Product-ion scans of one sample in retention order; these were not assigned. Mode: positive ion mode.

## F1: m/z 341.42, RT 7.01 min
mzs = [150.0208,164.8906,186.0054,193.1252,194.0756,208.0062,229.2672,230.1495,239.8867,253.9793,281.0627,281.9319,310.1890,311.1243,312.0359,322.1643,323.1484,324.0488]
intensities = [0.59,0.33,0.61,0.29,0.51,0.48,0.57,0.60,0.32,0.72,0.44,0.57,0.25,0.97,0.29,0.48,1.00,0.54]

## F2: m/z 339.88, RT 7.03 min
mzs = [170.0038,171.9804,173.8892,191.1189,192.0984,195.2446,213.0928,253.1629,265.1290,271.0337,279.1934,281.2494,293.0827,303.1396,307.2751,312.2408,321.3929,322.0966]
intensities = [0.12,0.07,0.07,0.07,0.54,0.06,0.12,0.09,0.12,0.07,0.13,0.21,0.17,0.09,0.22,0.06,0.23,1.00]

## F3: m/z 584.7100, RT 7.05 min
mzs = [316.0538,421.0448,436.9884,448.0463,453.0368,468.2199,494.9719,498.9981,510.0488,510.9781,522.9333,523.9188,525.9841,527.0766,541.4091,557.2981,565.9886,566.8979]
intensities = [0.36,0.47,0.90,0.45,0.40,0.46,0.34,0.42,0.75,0.75,1.00,0.45,0.57,0.72,0.36,0.49,0.50,0.32]

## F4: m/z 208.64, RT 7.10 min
mzs = [134.1032,148.8555,165.1337,165.8841,179.1381,179.9782,190.0058,191.0491,192.0958]
intensities = [0.10,0.20,0.24,0.08,0.47,0.06,1.00,0.09,0.05]

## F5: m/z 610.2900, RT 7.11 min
mzs = [201.9307,462.0469,463.0787,468.0531,484.0598,494.2695,534.1601,535.0455,535.8862,549.0604,549.9620,551.0122,552.0347,562.9648,572.9641,577.2915,591.1890,592.0769]
intensities = [0.28,0.37,0.39,0.23,0.35,0.21,0.27,0.52,0.49,0.44,0.33,1.00,0.67,0.22,0.38,0.57,0.44,0.30]

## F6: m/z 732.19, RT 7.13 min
mzs = [453.0188,561.2563,568.1625,584.1143,584.9827,606.0778,629.8071,654.9026,657.0347,669.8913,671.5201,672.4282,673.5220,687.5654,695.7187,699.5884,712.9899,713.9637]
intensities = [0.28,0.25,0.28,1.00,0.31,0.28,0.35,0.34,0.57,0.89,0.41,0.52,0.63,0.28,0.54,0.31,0.78,0.38]

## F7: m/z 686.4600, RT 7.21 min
mzs = [403.2422,434.9132,437.3693,538.2306,539.1359,540.1339,555.0985,560.1056,561.1554,611.8598,618.0385,626.9794,627.7042,639.1106,641.1204,655.2638,656.9753,667.6930]
intensities = [0.25,0.25,0.30,1.00,0.53,0.37,0.26,0.66,0.36,0.35,0.27,0.81,0.47,0.35,0.26,0.68,0.41,0.32]

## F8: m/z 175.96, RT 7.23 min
mzs = [116.1501,118.9855,129.0100,130.9756,134.0116,146.9176,148.0464,158.1329,159.2088,159.8815]
intensities = [0.09,0.11,0.26,0.11,1.00,0.07,0.05,0.18,0.14,0.15]

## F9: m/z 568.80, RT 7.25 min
mzs = [365.4191,405.0811,457.2285,465.3629,494.9767,495.7729,507.2990,508.3286,509.0703,510.0321,523.3864,526.3512,535.5678,537.3577,539.0497,542.3182,550.1254,552.1049]
intensities = [0.25,0.36,0.30,1.00,0.26,0.31,0.29,0.26,0.44,0.53,0.29,0.30,0.71,0.32,0.59,0.25,0.65,0.30]

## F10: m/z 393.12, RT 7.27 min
mzs = [201.9409,223.9749,246.0522,257.0654,265.1699,266.2068,267.1749,268.1178,281.2746,331.9259,333.0508,334.0018,335.3158,360.1032,361.2617,364.1947,374.1533,375.2032]
intensities = [0.51,0.19,0.27,0.67,0.24,0.38,0.37,0.21,0.23,0.32,0.34,0.65,1.00,0.22,0.39,0.35,0.70,0.52]

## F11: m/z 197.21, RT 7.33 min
mzs = [58.0048,62.9633,69.0287,71.9216,98.8964,113.0993,122.9332,139.0896,149.8624,150.9684,152.1329,153.8884,168.0241,178.9159,180.0097,181.0309]
intensities = [0.07,0.04,0.05,0.11,0.15,0.07,0.04,0.27,0.05,0.17,1.00,0.09,0.13,0.36,0.25,0.32]

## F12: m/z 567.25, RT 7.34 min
mzs = [374.8889,399.0315,404.9989,446.3073,453.2486,455.2358,461.1691,463.3314,464.5162,493.2085,505.2100,507.1318,508.1830,510.1904,517.2515,525.3542,534.1213,549.9949]
intensities = [0.34,0.85,0.38,0.35,0.50,0.43,0.34,0.96,0.48,0.52,0.34,0.99,0.53,0.51,0.95,0.38,0.34,1.00]

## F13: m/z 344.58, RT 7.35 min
mzs = [105.0078,176.1170,191.0138,196.7823,198.8999,213.0294,217.1153,224.1968,270.9495,275.3289,282.9948,285.3574,300.8292,305.2093,311.1658,313.8925,325.3891,326.0099]
intensities = [0.10,0.08,0.36,1.00,0.10,0.09,0.12,0.08,0.10,0.07,0.11,0.10,0.21,0.27,0.12,0.08,0.08,0.17]

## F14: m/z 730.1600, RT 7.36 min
mzs = [523.7068,545.5278,566.2515,582.2310,604.2841,609.2002,616.6955,624.8929,625.6140,643.3868,655.2887,657.4305,669.3137,670.5450,671.5920,701.2982,702.4043,711.6552]
intensities = [0.04,0.12,0.06,0.14,0.04,0.05,0.04,0.05,0.06,0.05,0.17,0.07,1.00,0.18,0.04,0.37,0.06,0.07]

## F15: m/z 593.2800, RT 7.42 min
mzs = [342.1071,354.2990,445.1235,446.0971,467.1989,481.0922,518.1750,519.2229,532.1141,534.0552,535.2101,546.2252,547.2365,549.2736,560.1987,561.2617,564.2661,574.6016]
intensities = [0.19,0.07,0.08,0.19,0.10,0.06,0.80,0.14,0.09,0.07,0.07,0.27,0.09,0.10,1.00,0.23,0.07,0.09]

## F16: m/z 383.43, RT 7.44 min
mzs = [191.1058,191.9447,193.0735,214.0279,253.8719,254.9900,271.0724,273.0904,314.2268,323.1497,324.1629,339.2352,341.0712,351.3101,364.1858,365.4250,366.1671,367.1259]
intensities = [1.00,0.16,0.11,0.22,0.18,0.28,0.10,0.21,0.09,0.14,0.13,0.10,0.11,0.10,0.33,0.50,0.82,0.11]

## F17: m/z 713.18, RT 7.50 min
mzs = [430.2026,565.0172,566.0481,567.0596,586.2933,587.1544,588.0013,637.8944,638.9578,639.8561,652.2277,653.3038,654.1615,669.3086,694.0596,695.0564,695.7504,696.7222]
intensities = [1.00,0.59,0.86,0.42,0.38,0.39,0.65,0.48,0.61,0.43,0.45,0.87,0.62,0.83,0.45,0.53,0.42,0.37]

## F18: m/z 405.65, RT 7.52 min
mzs = [214.1054,252.2202,280.1432,293.2745,303.8138,330.2882,331.8968,343.9022,345.1427,346.0757,347.2627,348.3672,361.2238,362.3932,368.1727,373.3560,376.8675,387.1926]
intensities = [0.41,0.09,1.00,0.15,0.21,0.17,0.11,0.13,0.23,0.22,0.38,0.13,0.10,0.10,0.10,0.13,0.15,0.11]

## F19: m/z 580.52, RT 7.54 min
mzs = [217.1881,261.0463,262.0761,330.1373,342.1878,451.1310,452.1138,455.1394,456.2782,521.2426,534.2340,535.2955,537.3925,553.3154]
intensities = [0.15,1.00,0.07,0.33,0.47,0.17,0.05,0.23,0.06,0.05,0.39,0.09,0.05,0.07]

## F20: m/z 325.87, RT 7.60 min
mzs = [170.0562,178.0170,212.8762,214.0179,215.1501,216.0901,230.0562,240.0711,252.2187,263.2798,265.3196,266.0649,282.9674,293.3538,294.1636,307.1300,308.0579,309.1071]
intensities = [0.09,0.29,0.09,0.32,0.14,0.07,0.09,0.07,0.09,0.08,0.07,0.14,0.09,0.13,1.00,0.11,0.13,0.15]

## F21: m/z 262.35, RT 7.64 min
mzs = [135.9987,137.0897,139.1191,150.0719,161.8140,164.8564,173.0707,186.9983,202.0450,203.0530,211.9183,214.9510,216.0243,229.2359,233.2211,234.2325,235.2210,244.9678]
intensities = [0.33,0.45,0.28,0.15,0.10,1.00,0.23,0.24,0.11,0.92,0.11,0.11,0.28,0.27,0.44,0.48,0.14,0.39]

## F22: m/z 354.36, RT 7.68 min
mzs = [200.1389,206.0962,208.0821,214.1252,216.1557,222.9504,224.0212,236.9925,240.0103,254.0254,259.9022,293.0954,294.1133,308.0872,311.0965,335.3785,336.2922,337.2064]
intensities = [0.09,1.00,0.29,0.08,0.10,0.13,0.17,0.14,0.08,0.08,0.09,0.10,0.10,0.09,0.15,0.29,0.20,0.39]

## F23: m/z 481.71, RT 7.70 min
mzs = [335.0907,340.1465,345.2532,349.9944,354.1816,355.1282,361.1514,369.1102,385.2486,407.0419,413.0388,414.1608,421.8520,422.9233,448.4106,449.3158,462.9424,464.0706]
intensities = [0.14,1.00,0.13,0.12,0.15,0.20,0.19,0.14,0.13,0.12,0.41,0.19,0.20,0.22,0.12,0.12,0.45,0.23]

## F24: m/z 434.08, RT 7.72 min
mzs = [150.0090,151.0300,195.0686,248.0920,261.0808,262.0617,304.1547,308.1368,321.2778,329.1750,359.1910,360.2004,361.3047,375.1689,387.2512,388.1707,405.2059,406.1729]
intensities = [0.08,0.14,0.07,0.07,0.10,0.26,0.06,0.08,0.08,0.04,0.28,0.06,0.13,0.05,0.17,0.05,1.00,0.14]

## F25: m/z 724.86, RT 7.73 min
mzs = [355.1901,360.2240,561.3934,577.3507,597.4070,598.1962,599.3126,664.3584,665.2203,666.5598,677.4426,680.3230,687.5601,691.5370,693.7162,695.0891,705.4408,706.3800]
intensities = [0.31,0.24,0.26,0.27,0.27,0.75,0.39,0.30,0.27,1.00,0.37,0.29,0.23,0.34,0.23,0.23,0.49,0.28]

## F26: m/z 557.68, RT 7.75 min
mzs = [305.0923,320.2551,387.2911,431.2226,432.1515,433.2987,452.2554,484.1350,498.1230,499.1834,512.1675,527.2433,528.1935,529.2163,530.2275]
intensities = [0.09,0.05,0.16,0.04,0.04,0.06,0.12,0.10,0.07,0.05,0.07,0.11,1.00,0.17,0.20]

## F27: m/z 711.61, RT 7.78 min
mzs = [429.2288,564.0776,565.1275,584.0517,585.1030,586.1815,625.8106,636.0703,637.0361,643.1130,651.1678,652.0027,653.0359,663.9045,673.8207,679.3042,691.9880,693.0325]
intensities = [0.56,0.67,0.70,0.55,0.77,0.53,0.66,1.00,0.82,0.73,0.95,0.53,0.91,0.54,0.62,0.77,0.57,0.94]

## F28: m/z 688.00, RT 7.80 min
mzs = [437.2751,505.2362,540.0471,541.0579,561.1231,562.0582,599.2095,612.9845,614.1173,627.1359,628.1677,629.2465,641.0851,642.1647,655.2755,656.4340,669.2782,670.3033]
intensities = [0.32,0.15,0.23,0.14,0.14,0.20,0.14,0.22,0.14,0.69,0.32,1.00,0.25,0.13,0.57,0.21,0.27,0.31]

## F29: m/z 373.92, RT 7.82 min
mzs = [173.0822,205.1732,213.1076,214.0752,228.0494,249.0647,253.1460,261.0578,265.1232,277.0418,284.1433,299.0710,322.2614,340.1218,341.1905,345.2580,356.2201,357.2198]
intensities = [0.10,0.12,0.19,0.11,0.23,0.22,0.17,0.12,0.22,0.11,0.16,0.25,0.15,1.00,0.16,0.19,0.63,0.15]

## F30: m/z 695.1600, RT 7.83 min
mzs = [305.2613,412.4202,413.2921,547.1530,548.0851,568.2184,569.0456,570.1210,616.1704,617.2931,620.1554,635.4625,636.6270,661.4932,662.5253,667.5721,668.2627,677.1864]
intensities = [0.20,0.09,1.00,0.06,0.09,0.06,0.20,0.07,0.30,0.08,0.07,0.17,0.08,0.09,0.06,0.06,0.23,0.07]

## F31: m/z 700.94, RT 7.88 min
mzs = [451.2903,552.2444,553.1276,554.0824,563.9594,574.4198,575.1752,580.4189,627.3503,639.2462,640.2133,641.4028,655.2854,667.3679,668.4930,669.2762,682.1884,683.4585]
intensities = [0.90,0.28,0.21,0.42,0.19,0.41,0.19,0.20,0.68,0.25,0.38,0.97,0.36,0.20,0.25,1.00,0.20,0.24]

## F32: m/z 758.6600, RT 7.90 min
mzs = [552.7202,574.4248,596.1467,611.1495,682.7681,684.2426,697.5215,698.5001,699.7361,714.1838,739.3806,740.2854]
intensities = [0.05,0.11,0.04,0.05,0.04,0.04,0.13,1.00,0.16,0.09,0.07,0.10]

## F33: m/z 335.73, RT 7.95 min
mzs = [136.1322,148.0482,180.2257,186.0648,187.8231,208.0020,224.0592,229.9430,277.1441,290.3386,291.1528,292.2191,305.1085,306.2622,307.1414,317.2961,318.1637,322.1266]
intensities = [0.11,0.22,0.22,0.11,0.09,0.38,0.31,0.08,0.77,0.14,0.11,0.08,1.00,0.10,0.25,0.24,0.11,0.09]

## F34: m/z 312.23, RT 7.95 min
mzs = [164.0292,164.9276,165.9399,169.9711,196.1561,213.9743,216.0974,222.2478,223.1300,241.2757,242.2772,253.1629,267.0530,269.1932,281.2941,284.1614,285.0755,294.1895]
intensities = [0.25,0.18,0.16,0.17,0.17,0.34,0.35,0.28,0.22,0.53,0.23,0.38,1.00,0.21,0.33,0.42,0.17,0.41]

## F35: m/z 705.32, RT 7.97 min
mzs = [261.0721,342.1548,386.3290,455.2040,467.3405,557.0720,558.1808,559.1895,579.1655,580.2238,581.2978,645.3771,646.3983,659.2892,660.1881,672.3375,673.3794,686.0007]
intensities = [0.49,0.97,0.47,0.18,0.38,0.16,0.12,0.10,0.08,1.00,0.15,0.47,0.15,0.31,0.10,0.13,0.10,0.10]

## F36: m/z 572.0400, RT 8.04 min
mzs = [389.1347,430.2599,543.1370,544.3220]
intensities = [1.00,0.10,0.12,0.05]

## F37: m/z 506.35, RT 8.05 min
mzs = [338.0051,358.1235,359.1180,360.0225,378.2092,380.0940,381.3338,394.2910,443.4592,444.5036,445.7541,447.3480,448.2681,459.4251,462.1898,473.3971,487.3579,488.5243]
intensities = [0.31,0.37,0.78,0.40,0.25,0.38,0.30,0.25,0.24,0.47,0.62,1.00,0.41,0.26,0.56,0.63,0.76,0.35]

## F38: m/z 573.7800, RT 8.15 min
mzs = [283.1002,405.1846,426.1500,446.1126,448.2029,463.3609,475.5477,499.0706,505.1715,511.8569,513.0359,514.1923,514.9868,528.0903,529.2365,545.3639,555.0151,555.9840]
intensities = [0.19,0.71,0.29,0.35,0.38,0.19,0.21,0.32,0.17,0.59,0.37,0.40,0.38,0.32,0.34,0.40,1.00,0.41]

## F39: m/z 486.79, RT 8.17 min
mzs = [305.1308,339.0733,355.1083,359.2031,360.9271,362.3011,374.2233,374.9516,410.8070,411.8391,429.2641,440.1257,443.2783,468.0009]
intensities = [1.00,0.06,0.12,0.09,0.10,0.05,0.06,0.06,0.04,0.09,0.05,0.07,0.04,0.06]

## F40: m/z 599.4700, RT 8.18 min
mzs = [277.1650,278.0930,279.1302,347.0016,348.0470,360.1403,410.2180,429.9666,436.2694,453.2066,472.4886,473.1964,539.0582,539.9951,541.2133,552.2111,570.1755,581.1110]
intensities = [0.33,0.27,1.00,0.16,0.70,0.30,0.15,0.22,0.31,0.16,0.21,0.35,0.36,0.15,0.18,0.59,0.16,0.42]

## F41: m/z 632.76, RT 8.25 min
mzs = [263.1099,306.2470,350.2073,507.2037,545.7120,571.0632,572.0784,573.3392,574.3795,575.6256,587.4172,589.5060,595.9478,601.5690,604.9011,613.4847,614.2148,615.1361]
intensities = [0.15,0.13,0.13,0.13,0.14,0.21,0.26,1.00,0.21,0.14,0.13,0.14,0.13,0.19,0.19,0.37,0.20,0.20]

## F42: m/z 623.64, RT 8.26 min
mzs = [475.2000,476.2050,497.2038,499.2135,538.0742,548.2429,550.2496,563.2543,564.2203,565.0701,576.1339,586.9856,590.4706,591.4374,594.2893,595.3499,604.4429,605.3046]
intensities = [0.39,0.49,0.35,0.52,0.33,0.32,0.29,0.61,0.44,0.39,0.29,0.30,0.41,0.43,0.33,0.30,0.40,1.00]

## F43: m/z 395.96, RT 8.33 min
mzs = [158.8329,203.9757,231.9670,270.0688,311.1866,327.0648,335.1804,336.2439,337.1274,338.3022,349.4000,350.1124,351.1655,362.1334,363.1992,364.2330,377.2580,378.0587]
intensities = [0.19,0.14,0.19,0.14,0.13,0.39,0.29,0.13,0.52,0.13,0.27,0.89,0.14,0.42,1.00,0.16,0.29,0.40]

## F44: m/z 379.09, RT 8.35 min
mzs = [186.0487,187.0032,188.0505,202.0554,216.0553,223.9884,230.9632,232.0139,240.1724,253.3047,276.1873,305.2695,306.1074,321.2645,333.1851,336.0748,350.2180,360.1320]
intensities = [0.28,1.00,0.36,0.36,0.48,0.25,0.53,0.89,0.35,0.25,0.25,0.28,0.27,0.32,0.41,0.66,0.36,0.60]

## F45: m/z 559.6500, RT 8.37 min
mzs = [320.2086,387.2889,388.2460,390.2725,433.3055,434.2052,484.1482,486.2681,491.0049,499.1545,501.2180,502.1413,512.1949,513.2072,530.2955,531.2800,540.2109,541.1940]
intensities = [0.27,0.71,0.15,0.06,0.20,0.07,0.19,0.11,0.06,0.07,0.07,0.08,0.27,0.13,1.00,0.26,0.11,0.13]

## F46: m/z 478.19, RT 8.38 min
mzs = [305.1734,352.1160,353.0830,373.1674,403.1569,404.1514,405.2475,449.1533,450.1747]
intensities = [0.05,1.00,0.12,0.14,0.23,0.05,0.07,0.20,0.05]

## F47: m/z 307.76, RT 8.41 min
mzs = [137.1096,169.8973,174.8693,176.0828,188.1029,190.0280,191.0906,195.1260,216.1720,222.0662,234.1978,236.2603,262.0756,278.0142,279.2028,280.2690,289.1875,290.2487]
intensities = [0.28,0.09,0.11,0.05,0.05,0.05,0.06,0.06,0.08,0.05,0.21,0.17,1.00,0.08,0.76,0.76,0.10,0.10]

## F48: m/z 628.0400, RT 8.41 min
mzs = [345.1887,355.9850,480.0259,481.0925,500.1255,502.1341,553.0609,559.3550,567.4805,569.2495,571.2192,581.1312,595.3293,596.3994,598.2842,599.3644,609.2001,610.2002]
intensities = [1.00,0.55,0.95,0.51,0.31,0.60,0.30,0.35,0.51,0.59,0.32,0.42,0.69,0.33,0.33,0.96,0.76,0.49]

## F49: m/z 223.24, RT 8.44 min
mzs = [98.0811,134.8247,139.0396,162.9454,164.9480,180.1706,180.8592,191.0812,191.8030,194.0624,196.2081,205.9340,207.0380,209.9359]
intensities = [0.11,0.05,0.07,1.00,0.15,0.12,0.11,0.42,0.24,0.22,0.06,0.87,0.12,0.11]

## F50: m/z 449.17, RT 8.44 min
mzs = [165.0412,165.9911,169.9150,199.2227,243.1226,265.3105,267.1523,305.1524,337.1688,346.3646,353.0096,360.2090,365.3421,391.3489,392.3669,417.2965,429.9942,431.2647]
intensities = [0.17,1.00,0.22,0.22,0.20,0.20,0.23,0.21,0.50,0.22,0.20,0.33,0.15,0.32,0.18,0.21,0.17,0.38]

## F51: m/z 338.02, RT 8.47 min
mzs = [185.7992,190.9998,202.1880,222.0234,226.2301,237.1867,247.1660,255.1186,262.2070,270.1671,279.2179,291.2615,292.0891,309.0841,319.0965,320.0868,320.9354,322.1481]
intensities = [0.09,1.00,0.08,0.10,0.09,0.10,0.38,0.07,0.10,0.12,0.11,0.25,0.11,0.19,0.33,0.16,0.12,0.08]

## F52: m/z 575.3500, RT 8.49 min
mzs = [207.9198,427.1620,428.2696,446.8728,463.1785,506.2371,513.7778,515.8787,517.2416,528.3232,542.2885,544.3380,545.3668,546.2794,548.2744,556.3072,557.2451,560.6210]
intensities = [0.28,0.59,0.38,0.27,0.63,0.36,0.34,0.91,0.28,1.00,0.36,0.34,0.37,0.65,0.28,0.34,0.74,0.26]

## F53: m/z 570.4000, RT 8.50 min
mzs = [288.1347,321.2568,387.3194,389.0061,393.1760,415.0343,429.3275,443.9249,446.1748,481.2996,485.1406,502.1391,511.0244,537.3934,539.3637,541.7056,543.2273,544.3781]
intensities = [0.09,0.06,0.10,0.75,0.07,0.08,0.06,0.06,0.09,0.06,0.12,0.19,0.07,0.12,0.06,0.14,1.00,0.14]

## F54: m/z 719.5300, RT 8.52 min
mzs = [463.3687,467.2128,468.1399,556.0571,571.2123,572.1036,573.0417,577.3144,593.1530,644.1382,658.0996,659.2857,660.2297,674.1116,686.2103,687.2726,700.8369,701.8860]
intensities = [0.17,0.16,0.25,0.21,1.00,0.43,0.20,0.16,0.23,0.36,0.15,0.62,0.16,0.18,0.39,0.28,0.28,0.17]

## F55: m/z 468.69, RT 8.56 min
mzs = [261.1108,329.3013,393.0507,394.0523,395.1621,407.1417,409.2630,410.1387,411.3800,421.2235,423.3063,425.2403,435.0946,436.2609,437.3274,449.5109,450.2552,451.3227]
intensities = [0.08,0.06,0.67,0.07,0.17,0.09,0.16,0.05,0.06,0.13,0.08,0.06,1.00,0.15,0.23,0.07,0.07,0.09]

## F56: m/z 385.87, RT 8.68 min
mzs = [207.8875,222.0306,239.0408,244.1777,260.1424,273.1081,287.1993,322.1018,326.1342,327.0995,340.0331,342.1583,350.0715,350.9152,358.1012,367.0123,367.9822,369.1284]
intensities = [0.11,0.08,0.11,0.08,0.14,0.24,0.11,0.14,0.09,0.19,0.08,0.08,0.14,0.08,1.00,0.09,0.33,0.24]

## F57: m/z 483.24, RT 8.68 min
mzs = [277.2067,335.0284,340.1279,341.1942,355.0134,356.0784,357.1355,371.0269,408.1175,414.1319,423.1113,436.1483,450.2332,451.2487,455.1909,464.2342,465.0426,465.8236]
intensities = [0.19,0.31,1.00,0.28,0.11,0.12,0.16,0.14,0.12,0.18,0.16,0.15,0.21,0.46,0.21,0.27,0.53,0.15]

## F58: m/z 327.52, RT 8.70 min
mzs = [181.0149,186.1828,252.1549,280.1238,283.1145,294.1517,295.1280,296.1497,309.2486]
intensities = [0.06,0.07,0.07,0.10,0.11,1.00,0.22,0.06,0.05]

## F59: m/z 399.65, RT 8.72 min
mzs = [191.0550,194.1012,196.9515,208.0721,213.2676,223.0798,230.1179,231.2150,245.9800,260.0583,274.2817,279.0787,283.2391,286.7860,341.1794,372.2588,381.2864,382.0881]
intensities = [0.10,0.18,0.17,0.51,0.10,0.09,0.22,0.18,0.12,0.09,0.12,0.10,0.10,0.20,0.10,0.66,0.15,1.00]

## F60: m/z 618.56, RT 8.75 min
mzs = [368.2388,389.9843,455.3113,471.2049,493.0679,506.9707,545.3632,558.2496,559.4020,560.2986,571.9736,575.5155,585.1986,586.2870,590.3105,591.2543,599.5520,601.9565]
intensities = [0.23,0.08,0.10,0.09,0.53,0.14,0.09,1.00,0.50,0.14,0.10,0.08,0.25,0.09,0.38,0.13,0.19,0.08]

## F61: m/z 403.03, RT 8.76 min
mzs = [197.1418,201.1014,212.9732,232.0312,245.1618,256.8837,259.0125,277.2100,283.3435,299.1226,326.1491,327.1873,356.1974,357.1086,358.2700,359.4084,374.0648,384.2284]
intensities = [0.07,0.09,0.07,0.08,0.21,0.07,0.08,0.17,0.36,0.07,1.00,0.14,0.10,0.07,0.81,0.26,0.29,0.09]

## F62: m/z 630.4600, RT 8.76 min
mzs = [347.1454,482.2076,483.2205,504.2512,505.3415,555.2871,556.0664,569.3326,570.1443,571.4570,572.4594,583.2847,584.5669,586.2485,597.3149,603.3275,611.3668,612.3789]
intensities = [0.37,1.00,0.29,0.25,0.25,0.38,0.24,0.25,0.32,0.97,0.45,0.41,0.28,0.35,0.49,0.27,0.64,0.30]

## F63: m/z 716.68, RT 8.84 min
mzs = [467.2265,568.1447,569.1106,570.1669,590.1359,643.1970,646.9147,654.1190,655.3412,656.3881,657.4513,669.2549,671.2256,683.5040,684.8142,685.4229,697.6600,698.8523]
intensities = [0.36,0.53,0.38,0.26,0.44,1.00,0.28,0.30,0.28,0.67,0.91,0.30,0.36,0.32,0.45,0.77,0.43,0.27]

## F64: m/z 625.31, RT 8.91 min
mzs = [227.9447,261.1374,305.1614,374.0943,386.1908,430.1848,495.3065,499.0687,500.1870,551.1268,556.0897,565.6255,566.9107,578.0729,581.3214,592.2644,606.1894,607.0692]
intensities = [0.08,0.29,0.05,0.71,0.41,0.18,0.06,1.00,0.07,0.05,0.06,0.06,0.06,0.18,0.07,0.16,0.06,0.06]

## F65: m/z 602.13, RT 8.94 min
mzs = [305.1241,308.1597,352.2699,373.2680,384.2551,402.2474,430.2511,477.3333,482.1165,484.2355,498.2551,512.1799,528.1594,529.1568,530.3117,543.3267,574.2081,575.3352]
intensities = [0.11,0.09,0.12,0.10,0.17,0.06,0.24,0.20,0.19,0.17,0.51,0.07,0.86,0.09,0.25,0.06,1.00,0.11]

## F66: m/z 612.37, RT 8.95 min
mzs = [464.0673,465.1635,486.3857,499.9776,526.9615,537.0516,538.0297,551.1870,552.1970,553.0593,554.0369,565.0757,566.0366,567.1154,569.2545,579.3710,593.1365,594.1773]
intensities = [0.66,1.00,0.54,0.43,0.42,0.43,0.51,0.68,0.64,0.59,0.65,0.69,0.64,0.52,0.42,0.87,0.92,0.78]

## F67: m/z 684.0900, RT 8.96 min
mzs = [401.2037,512.3536,538.0756,552.1375,557.9880,559.0781,609.1926,623.2744,625.2412,637.1164,638.3405,641.3431,653.2379,654.3091,655.3092,656.3508,657.2336,665.9668]
intensities = [0.14,0.14,0.17,0.18,0.29,0.25,0.20,0.26,0.19,0.21,0.14,0.15,0.14,1.00,0.56,0.19,0.19,0.19]

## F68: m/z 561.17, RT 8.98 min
mzs = [334.1163,393.2002,398.3091,414.0797,415.1495,458.4513,487.2349,500.0487,501.2352,502.2499,503.1729,518.3066,529.2502,530.3827,532.0586,542.4566,543.2911,544.2983]
intensities = [0.18,0.14,0.16,0.51,1.00,0.14,0.15,0.18,0.27,0.16,0.16,0.15,0.17,0.23,0.69,0.27,0.25,0.36]

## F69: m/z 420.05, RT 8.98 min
mzs = [294.1918,315.1347,345.1995,346.1546,347.2380,360.1121,391.1963,392.1814,393.3253]
intensities = [0.07,0.12,1.00,0.14,0.08,0.05,0.82,0.52,0.08]

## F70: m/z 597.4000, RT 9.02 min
mzs = [277.0660,278.1685,346.0360,347.0547,358.0552,359.2235,467.2209,471.1060,472.1947,534.1324,550.1558,551.2051,580.1593]
intensities = [1.00,0.09,0.60,0.08,0.32,0.04,0.05,0.37,0.07,0.06,0.32,0.08,0.05]

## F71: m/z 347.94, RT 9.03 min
mzs = [163.9469,164.9964,169.8684,199.9738,201.0021,202.0374,214.0399,216.1170,219.2415,222.2420,223.2850,289.0892,301.2974,302.1456,306.0826,329.0862,330.1660,331.0439]
intensities = [0.28,0.17,0.14,1.00,0.19,0.08,0.28,0.08,0.11,0.21,0.08,0.19,0.09,0.11,0.16,0.16,0.10,0.08]

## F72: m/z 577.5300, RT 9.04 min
mzs = [326.1642,430.0691,502.2024,516.2543,530.1572,533.3145,544.2460,548.2328,558.4944]
intensities = [0.06,0.07,0.36,0.05,0.20,0.11,1.00,0.04,0.05]

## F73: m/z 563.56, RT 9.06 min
mzs = [213.9892,371.9222,391.0409,415.0558,416.1632,458.1983,488.3338,501.3253,502.3494,503.1313,504.4529,516.2324,519.1755,530.2186,534.1213,535.2340,544.2448,545.2365]
intensities = [0.25,0.18,0.22,0.84,0.32,0.21,0.36,0.57,0.33,0.48,0.71,0.24,0.24,1.00,0.24,0.39,0.67,0.64]

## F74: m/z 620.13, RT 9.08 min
mzs = [369.2841,472.1005,493.9141,508.1081,522.2466,534.1608,544.9746,547.2158,557.4545,559.4879,560.3274,561.3340,573.0338,575.3047,587.3930,591.2234,592.2687,601.3701]
intensities = [0.14,0.16,1.00,0.20,0.18,0.16,0.30,0.13,0.13,0.35,0.48,0.27,0.20,0.21,0.30,0.48,0.55,0.57]

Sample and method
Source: Mus musculus
Acquired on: LTQ FT
Material: trunk tissue section
Dataset: mouse embryo tissue section nanoDESI data dependent collection
MassIVE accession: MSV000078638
